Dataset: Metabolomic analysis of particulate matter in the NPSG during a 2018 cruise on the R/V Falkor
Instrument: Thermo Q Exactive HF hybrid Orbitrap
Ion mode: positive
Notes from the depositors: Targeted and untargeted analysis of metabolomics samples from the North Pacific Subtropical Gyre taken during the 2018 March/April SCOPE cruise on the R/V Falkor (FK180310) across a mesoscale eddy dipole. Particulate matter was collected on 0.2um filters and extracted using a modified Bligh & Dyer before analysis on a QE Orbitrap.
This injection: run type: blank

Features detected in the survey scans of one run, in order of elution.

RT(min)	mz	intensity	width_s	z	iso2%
19.62	313.996	5.2e4	10	-	-
19.62	166.975	4.1e4	9	-	-
19.64	266.223	7.5e4	5	-	-
19.64	71.030	5.6e4	9	-	-
19.64	206.914	5.4e4	11	-	-
19.64	219.956	3.4e4	15	-	-
19.67	482.842	1.7e5	29	-	-
19.67	163.978	1.2e5	20	-	-
19.67	254.914	1.1e5	4	-	-
19.67	484.840	1.1e5	8	-	-
19.67	351.900	1.0e5	16	-	-
19.67	105.954	8.0e4	260	-	-
19.67	101.071	7.6e4	261	-	-
19.67	366.876	7.0e4	12	-	-
19.68	267.121	6.9e4	15	-	-
19.68	432.847	6.4e4	13	-	-
19.70	103.956	1.6e5	66	-	-
19.70	84.056	8.7e4	147	-	-
19.70	60.056	7.3e4	18	-	-
19.70	129.089	6.0e4	7	-	-
19.71	242.914	3.0e5	38	-	-
19.71	548.814	1.5e5	20	-	-
19.71	418.847	1.3e5	21	-	-
19.71	94.544	7.1e4	17	-	-
19.71	248.931	6.2e4	5	-	-
19.73	266.929	2.5e5	24	-	-
19.73	229.950	1.7e5	34	-	-
19.73	352.876	1.4e5	31	-	-
19.73	189.957	1.3e5	26	-	-
19.73	99.532	1.2e5	23	-	-
19.73	497.831	1.1e5	13	-	-
19.73	113.071	8.8e4	74	-	-
19.74	426.850	2.0e5	29	-	-
19.74	234.077	1.9e5	27	-	-
19.74	128.845	1.6e5	15	-	-
19.74	158.154	7.3e4	47	-	-
19.78	212.033	1.3e5	27	-	-
19.78	391.866	1.2e5	8	-	-
19.78	253.105	8.8e4	20	-	-
19.78	211.094	8.1e4	12	-	-
